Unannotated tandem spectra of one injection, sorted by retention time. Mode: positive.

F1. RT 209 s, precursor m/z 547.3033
++++ 60-100%: m/z 102.0626 133.0787 177.1030
+++ 25-60%: m/z 124.0754 137.0566 146.0861 166.0800 188.0930 221.1265 261.0964

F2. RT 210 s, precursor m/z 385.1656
++++ 60-100%: m/z 255.1087
+++ 25-60%: m/z 121.0585 179.0976 183.0527
++ 5-25%: m/z 123.0353 165.0437 207.0243 209.1059 223.0874 225.0637

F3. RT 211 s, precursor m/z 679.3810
++++ 60-100%: m/z 133.0806 144.0688
+++ 25-60%: m/z 102.0645 124.0751 146.0856 177.1039 196.0793 235.7811 284.1333 569.2956

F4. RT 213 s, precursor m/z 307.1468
++++ 60-100%: m/z 179.1039
+++ 25-60%: m/z 137.0576
++ 5-25%: m/z 123.0406 151.1085 162.0939 163.0813 172.0414 179.0676 180.1068 307.1476

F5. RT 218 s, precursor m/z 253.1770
++++ 60-100%: m/z 253.1766
++ 5-25%: m/z 98.9864 109.0739 109.1029 115.9584 121.0332 148.0293 167.1085 177.1259 203.1133

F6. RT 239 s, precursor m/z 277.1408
++++ 60-100%: m/z 277.1391
+++ 25-60%: m/z 149.0213
++ 5-25%: m/z 99.9858 125.0993 133.9111 139.0006 175.0508 177.0913 185.0465 212.1032

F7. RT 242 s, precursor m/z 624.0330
++++ 60-100%: m/z 622.0283
++ 5-25%: m/z 477.9876 540.0043
+ 0-5%: m/z 455.9859 475.9920 558.0157

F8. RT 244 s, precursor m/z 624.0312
++++ 60-100%: m/z 622.0284
++ 5-25%: m/z 477.9870 540.0045
+ 0-5%: m/z 558.0153

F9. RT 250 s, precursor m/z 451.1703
++++ 60-100%: m/z 451.1690
+++ 25-60%: m/z 133.0656 134.0687
++ 5-25%: m/z 135.0688 153.0065 153.1295 181.0913 197.0469 238.9729 314.9133

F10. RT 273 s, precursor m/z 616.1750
++++ 60-100%: m/z 557.1595 616.1757
+++ 25-60%: m/z 558.1686
++ 5-25%: m/z 161.8901 331.1689 393.9700 498.1441 540.0048 557.2343 614.1743

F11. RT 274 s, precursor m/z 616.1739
++++ 60-100%: m/z 616.1760
+++ 25-60%: m/z 557.1619
++ 5-25%: m/z 285.1055 496.4667 543.1518 555.1646 558.1676 559.1646 614.1736
+ 0-5%: m/z 197.1688

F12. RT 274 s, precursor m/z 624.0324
++++ 60-100%: m/z 622.0286
++ 5-25%: m/z 477.9871 540.0048
+ 0-5%: m/z 393.9692 558.0142

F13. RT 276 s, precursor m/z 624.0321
++++ 60-100%: m/z 622.0284
++ 5-25%: m/z 477.9882 540.0039
+ 0-5%: m/z 393.9691 455.9855 558.0151

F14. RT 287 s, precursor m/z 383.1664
++++ 60-100%: m/z 175.0154
+++ 25-60%: m/z 137.0561 331.1293 331.2073
++ 5-25%: m/z 121.0617 179.0717 227.0473 276.1024 290.0043 297.9851

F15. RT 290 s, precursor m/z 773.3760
++++ 60-100%: m/z 331.1303 387.1928
++ 5-25%: m/z 175.0154 231.0774 275.0674 332.1331 388.1956

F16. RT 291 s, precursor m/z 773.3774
++++ 60-100%: m/z 331.1299 387.1923
++ 5-25%: m/z 175.0149 231.0761 275.0663 332.1321 388.1933
+ 0-5%: m/z 389.1989

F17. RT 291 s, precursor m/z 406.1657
++++ 60-100%: m/z 175.0150 331.1280
+++ 25-60%: m/z 275.0676
++ 5-25%: m/z 176.0146 227.0455 332.1377 333.1308 361.1074 387.1887 388.1935

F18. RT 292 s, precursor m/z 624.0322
++++ 60-100%: m/z 622.0284
++ 5-25%: m/z 477.9878 540.0047
+ 0-5%: m/z 393.9697 475.9920 558.0149

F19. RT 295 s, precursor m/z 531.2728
++++ 60-100%: m/z 119.0865
++ 5-25%: m/z 120.0890 133.0648 135.0801 263.1270
+ 0-5%: m/z 107.0855

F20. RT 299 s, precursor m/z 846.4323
++++ 60-100%: m/z 119.0849 415.2070 437.1878
+++ 25-60%: m/z 135.0791
++ 5-25%: m/z 120.0886 281.1358 282.1406 300.1082 367.1414 416.2072

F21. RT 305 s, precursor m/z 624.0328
++++ 60-100%: m/z 622.0289
++ 5-25%: m/z 477.9878 540.0048
+ 0-5%: m/z 393.9701 455.9868 475.9924 558.0148

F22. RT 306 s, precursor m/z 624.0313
++++ 60-100%: m/z 622.0285
++ 5-25%: m/z 540.0046
+ 0-5%: m/z 393.9678 475.9929 477.9878 558.0143 624.0317

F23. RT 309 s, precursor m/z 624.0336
++++ 60-100%: m/z 622.0287
++ 5-25%: m/z 540.0046
+ 0-5%: m/z 475.9922 477.9880 558.0145

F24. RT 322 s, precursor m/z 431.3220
++++ 60-100%: m/z 133.0655 431.3183
++ 5-25%: m/z 105.0704 119.0865 123.0799 134.0690 163.1139 171.1489 199.1751 254.1339

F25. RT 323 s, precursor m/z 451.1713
++++ 60-100%: m/z 451.1712
++ 5-25%: m/z 165.0286 196.0762 221.9121 235.8857 249.2003 297.1234 311.2546 312.8943 321.1618

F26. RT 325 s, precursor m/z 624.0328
++++ 60-100%: m/z 622.0291
++ 5-25%: m/z 477.9868 540.0046
+ 0-5%: m/z 393.9692 475.9922 558.0154

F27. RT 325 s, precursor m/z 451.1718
++++ 60-100%: m/z 451.1702
+++ 25-60%: m/z 282.2792
++ 5-25%: m/z 134.0631 161.0566 176.8968 179.1059 184.0692 190.1460 231.0839 336.2213

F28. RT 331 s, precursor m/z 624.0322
++++ 60-100%: m/z 622.0286
++ 5-25%: m/z 540.0045 558.0146
+ 0-5%: m/z 393.9697 475.9921 477.9876

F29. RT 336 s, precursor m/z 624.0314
++++ 60-100%: m/z 622.0286
++ 5-25%: m/z 540.0045
+ 0-5%: m/z 393.9690 475.9912 477.9872 558.0154

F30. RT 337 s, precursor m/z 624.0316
++++ 60-100%: m/z 622.0287
++ 5-25%: m/z 477.9881 540.0041
+ 0-5%: m/z 558.0159

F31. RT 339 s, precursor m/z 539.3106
++++ 60-100%: m/z 483.2469
+++ 25-60%: m/z 104.1072
++ 5-25%: m/z 146.9828 184.0728 337.2725 473.1970 484.2473 502.3271 509.7702 539.3168

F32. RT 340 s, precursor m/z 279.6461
++++ 60-100%: m/z 184.0722
+++ 25-60%: m/z 104.1089 112.9916 124.9989 135.9221 136.9315 180.9587
++ 5-25%: m/z 121.0280 149.0222 198.9683

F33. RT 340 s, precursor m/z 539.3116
++++ 60-100%: m/z 483.2461
+++ 25-60%: m/z 104.1064
++ 5-25%: m/z 105.1123 146.9841 184.0707 244.1198 271.0162 337.2059 337.2709 502.3304

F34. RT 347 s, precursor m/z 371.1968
++++ 60-100%: m/z 175.0150
+++ 25-60%: m/z 315.1342
++ 5-25%: m/z 193.0250 229.0665 231.0777 259.0712 316.1372
+ 0-5%: m/z 147.1175 176.0179

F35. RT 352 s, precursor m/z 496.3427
++++ 60-100%: m/z 184.0753
+++ 25-60%: m/z 104.1080
++ 5-25%: m/z 125.0004 185.0768 313.2732 478.3282 496.3405
+ 0-5%: m/z 166.0627 258.1099

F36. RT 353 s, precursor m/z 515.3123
++++ 60-100%: m/z 459.2473
+++ 25-60%: m/z 104.1075 313.2732
++ 5-25%: m/z 146.9821 460.2512 478.3275
+ 0-5%: m/z 162.9462 184.0735

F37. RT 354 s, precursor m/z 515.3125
++++ 60-100%: m/z 459.2475
+++ 25-60%: m/z 104.1075
++ 5-25%: m/z 146.9823 313.2726 460.2495 478.3276
+ 0-5%: m/z 105.1101 180.9566 184.0733 314.2751

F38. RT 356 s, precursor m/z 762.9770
++++ 60-100%: m/z 104.1071 184.0730
+++ 25-60%: m/z 459.2441 518.3181
++ 5-25%: m/z 105.1092 460.2513 478.3300 515.3167 515.8132 516.8192

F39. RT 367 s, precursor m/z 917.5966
++++ 60-100%: m/z 339.2874 480.3047
+++ 25-60%: m/z 340.2919 438.2947 481.3074
++ 5-25%: m/z 266.2821 284.2896 419.2523 420.2914 462.2973

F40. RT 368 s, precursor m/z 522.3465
++++ 60-100%: m/z 184.0706
++ 5-25%: m/z 104.1057 124.9977 185.0729 339.2833 522.3461
+ 0-5%: m/z 258.1058 504.3342

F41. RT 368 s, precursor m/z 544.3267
++++ 60-100%: m/z 485.2544
+++ 25-60%: m/z 104.1052 486.2575
++ 5-25%: m/z 146.9794 184.0698 339.2816 340.2853 504.3332 544.3285
+ 0-5%: m/z 487.2642

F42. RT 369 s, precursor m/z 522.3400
++++ 60-100%: m/z 184.0684
++ 5-25%: m/z 104.1043 124.9961 185.0703 522.3384
+ 0-5%: m/z 339.2772 504.3269

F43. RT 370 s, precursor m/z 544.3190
++++ 60-100%: m/z 485.2473
+++ 25-60%: m/z 104.1038
++ 5-25%: m/z 146.9767 339.2767 486.2503 544.3184
+ 0-5%: m/z 184.0672 340.2813 487.2549 504.3282

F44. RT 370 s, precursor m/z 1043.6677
++++ 60-100%: m/z 522.3373
+++ 25-60%: m/z 523.3402
++ 5-25%: m/z 104.1042 184.0678 504.3260 1043.6680
+ 0-5%: m/z 524.3425

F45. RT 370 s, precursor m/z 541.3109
++++ 60-100%: m/z 485.2470
+++ 25-60%: m/z 104.1042
++ 5-25%: m/z 146.9770 184.0670 339.2766 475.1960 486.2495 504.3283
+ 0-5%: m/z 162.9408 340.2826

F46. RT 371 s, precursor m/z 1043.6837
++++ 60-100%: m/z 522.3455
+++ 25-60%: m/z 184.0703 523.3489
++ 5-25%: m/z 104.1058 504.3339 1043.6830
+ 0-5%: m/z 524.3517

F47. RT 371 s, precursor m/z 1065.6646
++++ 60-100%: m/z 544.3263
+++ 25-60%: m/z 104.1055 485.2552 545.3306
++ 5-25%: m/z 184.0701 486.2569 522.3450 1065.6646
+ 0-5%: m/z 105.1082 546.3295

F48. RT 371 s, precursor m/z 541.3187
++++ 60-100%: m/z 485.2540
+++ 25-60%: m/z 104.1053
++ 5-25%: m/z 146.9789 184.0701 339.2813 475.2029 486.2566 504.3321
+ 0-5%: m/z 339.2117 340.2842

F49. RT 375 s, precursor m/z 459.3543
++++ 60-100%: m/z 459.3543
++ 5-25%: m/z 48.0387 95.0862 119.0835 147.1143 184.0071 188.9718 222.0810 267.1070 351.6589

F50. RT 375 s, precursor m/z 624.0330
++++ 60-100%: m/z 622.0289
++ 5-25%: m/z 477.9875 540.0053
+ 0-5%: m/z 393.9688 455.9866 558.0146

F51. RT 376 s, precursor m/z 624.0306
++++ 60-100%: m/z 622.0286
++ 5-25%: m/z 477.9879 540.0045
+ 0-5%: m/z 393.9706 475.9922 558.0155

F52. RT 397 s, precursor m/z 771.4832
++++ 60-100%: m/z 771.4840
++ 5-25%: m/z 184.0709
+ 0-5%: m/z 199.1976 230.1209 262.0598 341.3088 374.0913 476.2763 489.0012 684.9155

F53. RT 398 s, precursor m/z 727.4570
++++ 60-100%: m/z 727.4570
+ 0-5%: m/z 133.0866 184.0737 188.1038 190.1212 248.2115 292.2317 401.3522 419.1879 589.1869

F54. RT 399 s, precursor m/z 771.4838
++++ 60-100%: m/z 771.4832
+ 0-5%: m/z 131.0717 184.0758 210.1395 260.1070 335.9987 411.7566 559.0973 597.2137 704.5255

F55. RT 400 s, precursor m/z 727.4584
++++ 60-100%: m/z 727.4577
+ 0-5%: m/z 152.0541 170.0456 184.0728 210.1220 341.3150 381.8395 608.0662 683.4128 683.7299

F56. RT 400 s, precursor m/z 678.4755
++++ 60-100%: m/z 184.0724 291.2310
+++ 25-60%: m/z 133.0851 175.0968 177.1109 247.2040 335.2525 678.4745
++ 5-25%: m/z 149.0937 248.2086

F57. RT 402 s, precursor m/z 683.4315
++++ 60-100%: m/z 683.4321
+ 0-5%: m/z 133.0637 184.0755 215.0927 226.1818 331.1739 370.3676 404.3540 597.3157 680.4720

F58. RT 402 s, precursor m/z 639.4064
++++ 60-100%: m/z 639.4057
+ 0-5%: m/z 133.0826 136.0775 178.1203 184.0707 233.8357 247.2011 425.3062 553.2643 553.2970

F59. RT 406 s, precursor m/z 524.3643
++++ 60-100%: m/z 184.0715
++ 5-25%: m/z 104.1063 124.9984 185.0735 524.3627
+ 0-5%: m/z 341.2994 506.3515

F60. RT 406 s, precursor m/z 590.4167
++++ 60-100%: m/z 133.0842 247.2009 291.2274
+++ 25-60%: m/z 121.0646 165.0889 177.1100 292.2311
++ 5-25%: m/z 184.0694 248.2046 573.3903

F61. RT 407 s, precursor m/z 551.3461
++++ 60-100%: m/z 551.3460
++ 5-25%: m/z 104.1063 184.0701 506.3529
+ 0-5%: m/z 124.9990 186.0828 240.0941 465.2375 507.3558 524.3622

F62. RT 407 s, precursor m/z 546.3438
++++ 60-100%: m/z 487.2719
+++ 25-60%: m/z 104.1060 488.2744
++ 5-25%: m/z 146.9796 247.2031 291.2263 341.2988 489.2780 546.3441
+ 0-5%: m/z 342.3013

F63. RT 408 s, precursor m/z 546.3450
++++ 60-100%: m/z 487.2722
+++ 25-60%: m/z 104.1060 341.2994 488.2737
++ 5-25%: m/z 146.9794 291.2271 342.3008 489.2771 546.3437
+ 0-5%: m/z 247.2014

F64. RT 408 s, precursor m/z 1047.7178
++++ 60-100%: m/z 524.3628
+++ 25-60%: m/z 525.3662
++ 5-25%: m/z 104.1060 184.0702 1047.7179
+ 0-5%: m/z 506.3507 526.3672

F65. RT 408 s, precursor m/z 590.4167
++++ 60-100%: m/z 165.0888 247.2016 291.2277
+++ 25-60%: m/z 121.0628 133.0856 177.1084 184.0696
++ 5-25%: m/z 104.1036 209.1142 573.3870

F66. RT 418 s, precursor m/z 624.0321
++++ 60-100%: m/z 622.0286
++ 5-25%: m/z 477.9878 540.0049
+ 0-5%: m/z 558.0142

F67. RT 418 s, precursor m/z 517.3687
++++ 60-100%: m/z 517.3691
++ 5-25%: m/z 109.0698 152.0570 173.1755 199.1163 276.2443 295.0810 308.1411 335.1758 426.8323

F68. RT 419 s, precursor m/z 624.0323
++++ 60-100%: m/z 622.0287
++ 5-25%: m/z 477.9884 540.0043
+ 0-5%: m/z 393.9701 475.9927 558.0154

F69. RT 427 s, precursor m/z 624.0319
++++ 60-100%: m/z 622.0286
++ 5-25%: m/z 540.0049
+ 0-5%: m/z 477.9886 558.0152

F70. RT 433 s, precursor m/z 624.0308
++++ 60-100%: m/z 622.0285
++ 5-25%: m/z 477.9887 540.0048
+ 0-5%: m/z 393.9686 455.9865 558.0151

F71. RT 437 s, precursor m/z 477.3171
++++ 60-100%: m/z 477.3169
++ 5-25%: m/z 134.0907 138.9656 173.0108 181.2056 268.9783 339.2248 343.7088 387.7430 431.1389

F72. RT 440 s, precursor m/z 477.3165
++++ 60-100%: m/z 477.3172
++ 5-25%: m/z 109.1051 202.8784 227.0614 308.3243 321.2081 363.8511 417.3051 446.0203 475.3486

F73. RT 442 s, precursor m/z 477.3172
++++ 60-100%: m/z 477.3156
++ 5-25%: m/z 49.9222 171.0658 193.0486 233.2099 278.9634 322.1922 339.8538 348.8502 401.0019

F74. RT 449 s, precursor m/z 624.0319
++++ 60-100%: m/z 622.0285
++ 5-25%: m/z 477.9872 540.0053
+ 0-5%: m/z 393.9695 475.9920 558.0145

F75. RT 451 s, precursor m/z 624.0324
++++ 60-100%: m/z 622.0287
++ 5-25%: m/z 477.9882 540.0046
+ 0-5%: m/z 393.9686 455.9868 475.9932 558.0143 624.0321

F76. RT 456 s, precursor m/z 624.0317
++++ 60-100%: m/z 622.0287
++ 5-25%: m/z 540.0047
+ 0-5%: m/z 393.9696 475.9927 477.9867 558.0162

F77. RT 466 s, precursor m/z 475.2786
++++ 60-100%: m/z 475.2762
+++ 25-60%: m/z 341.3047
++ 5-25%: m/z 133.0637 134.9838 176.9925 207.0789 209.0174 331.1376 342.3075 430.1611

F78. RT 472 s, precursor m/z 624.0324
++++ 60-100%: m/z 622.0292
++ 5-25%: m/z 540.0045
+ 0-5%: m/z 475.9923 477.9875 558.0148

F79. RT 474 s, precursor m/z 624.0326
++++ 60-100%: m/z 622.0291
++ 5-25%: m/z 477.9873 540.0048
+ 0-5%: m/z 393.9693 475.9918 558.0151

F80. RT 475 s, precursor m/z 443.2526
++++ 60-100%: m/z 175.0155 331.1282
+++ 25-60%: m/z 231.0771 332.1303 387.1953
++ 5-25%: m/z 111.0802 184.0771 227.0455 275.0671 388.2065

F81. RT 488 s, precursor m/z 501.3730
++++ 60-100%: m/z 501.3724
++ 5-25%: m/z 56.0294 115.0814 134.1090 245.8341 260.9572 271.1570 296.1796 350.1173 420.8046

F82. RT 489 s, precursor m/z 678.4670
++++ 60-100%: m/z 184.0733
++ 5-25%: m/z 155.1050 156.1104 341.3029 381.2881 441.1848 446.7007 495.4023 496.4055 676.2783

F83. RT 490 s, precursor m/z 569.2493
++++ 60-100%: m/z 365.2431 569.2523
+++ 25-60%: m/z 309.1860 366.2510 421.3092 550.3213
++ 5-25%: m/z 281.1912 310.1924 467.2711 494.2642

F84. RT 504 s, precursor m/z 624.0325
++++ 60-100%: m/z 622.0284
++ 5-25%: m/z 477.9874 540.0049
+ 0-5%: m/z 393.9685 455.9844 475.9927 558.0145

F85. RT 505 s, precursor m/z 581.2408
++++ 60-100%: m/z 525.1773
+++ 25-60%: m/z 239.0471 393.0847 469.1156 526.1777 581.2396
++ 5-25%: m/z 147.1172 179.1084 337.0207 470.1204

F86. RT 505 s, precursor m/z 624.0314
++++ 60-100%: m/z 622.0285
++ 5-25%: m/z 477.9878 540.0051 558.0153
+ 0-5%: m/z 393.9700 455.9872 475.9926

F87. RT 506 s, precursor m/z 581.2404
++++ 60-100%: m/z 525.1791
+++ 25-60%: m/z 239.0454 337.0236 393.0835 469.1143 526.1824
++ 5-25%: m/z 147.1158 179.1059 413.0625 527.1807

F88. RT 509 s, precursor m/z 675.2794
++++ 60-100%: m/z 184.0732 675.2801
++ 5-25%: m/z 125.0010 409.1751
+ 0-5%: m/z 251.2459 289.0866 344.1804 364.2606 471.1273 632.3011

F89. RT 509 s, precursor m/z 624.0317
++++ 60-100%: m/z 622.0284
++ 5-25%: m/z 477.9875 540.0056
+ 0-5%: m/z 393.9686 455.9852 475.9931 558.0139

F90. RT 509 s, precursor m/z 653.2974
++++ 60-100%: m/z 337.3073 369.1797 653.2967
+++ 25-60%: m/z 181.0235 367.1673 370.1830 597.2348 598.2381
++ 5-25%: m/z 313.1195 541.1771

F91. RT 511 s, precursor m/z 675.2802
++++ 60-100%: m/z 184.0732 675.2806
++ 5-25%: m/z 125.0025 167.0983 259.1621 346.2561 351.2265 409.1709 471.1275 673.2595

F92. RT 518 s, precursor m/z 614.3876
++++ 60-100%: m/z 334.1530
+++ 25-60%: m/z 277.0814 335.1584
++ 5-25%: m/z 224.0470 238.0620 275.0656 278.0886 295.0924 330.1226 332.1376

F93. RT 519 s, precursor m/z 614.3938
++++ 60-100%: m/z 334.1581
+++ 25-60%: m/z 197.0417 210.0288 238.0637 277.0897 278.0911 291.1033 335.1602
++ 5-25%: m/z 224.0427 295.0952

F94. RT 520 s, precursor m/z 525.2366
++++ 60-100%: m/z 525.2357
++ 5-25%: m/z 183.0914 184.0753 253.1082 340.1358 341.3012 369.7594 391.1669 392.1689 478.3302

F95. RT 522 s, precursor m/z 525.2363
++++ 60-100%: m/z 525.2358
++ 5-25%: m/z 391.1594
+ 0-5%: m/z 54.0446 293.1565 315.0252 315.1399 339.2286 392.1605 432.7458 442.7394

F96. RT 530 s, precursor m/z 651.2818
++++ 60-100%: m/z 577.2092 595.2172 651.2838
+++ 25-60%: m/z 147.0789 369.1815 389.0544 445.1158 521.1436 539.1508 633.2760

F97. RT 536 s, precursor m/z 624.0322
++++ 60-100%: m/z 622.0289
++ 5-25%: m/z 540.0052
+ 0-5%: m/z 393.9700 455.9863 477.9897 558.0165

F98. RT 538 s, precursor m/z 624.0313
++++ 60-100%: m/z 622.0289
++ 5-25%: m/z 477.9885 540.0057 558.0154
+ 0-5%: m/z 393.9681 475.9918

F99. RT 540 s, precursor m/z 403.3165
++++ 60-100%: m/z 403.3157
+++ 25-60%: m/z 117.9587
++ 5-25%: m/z 98.9865 115.9644 158.9971 171.1360 247.9273 285.9754 313.2037 348.0003

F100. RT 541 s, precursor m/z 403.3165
++++ 60-100%: m/z 403.3172
++ 5-25%: m/z 98.1261 98.9837 115.9650 116.9729 117.9600 118.9684 133.9719 270.9179 347.9825

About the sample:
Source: Homo sapiens
Mass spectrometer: maXis
Study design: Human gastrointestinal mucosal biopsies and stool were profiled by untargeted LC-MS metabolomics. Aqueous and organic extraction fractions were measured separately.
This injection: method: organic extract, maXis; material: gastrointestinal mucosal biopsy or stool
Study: Human dataset
MassIVE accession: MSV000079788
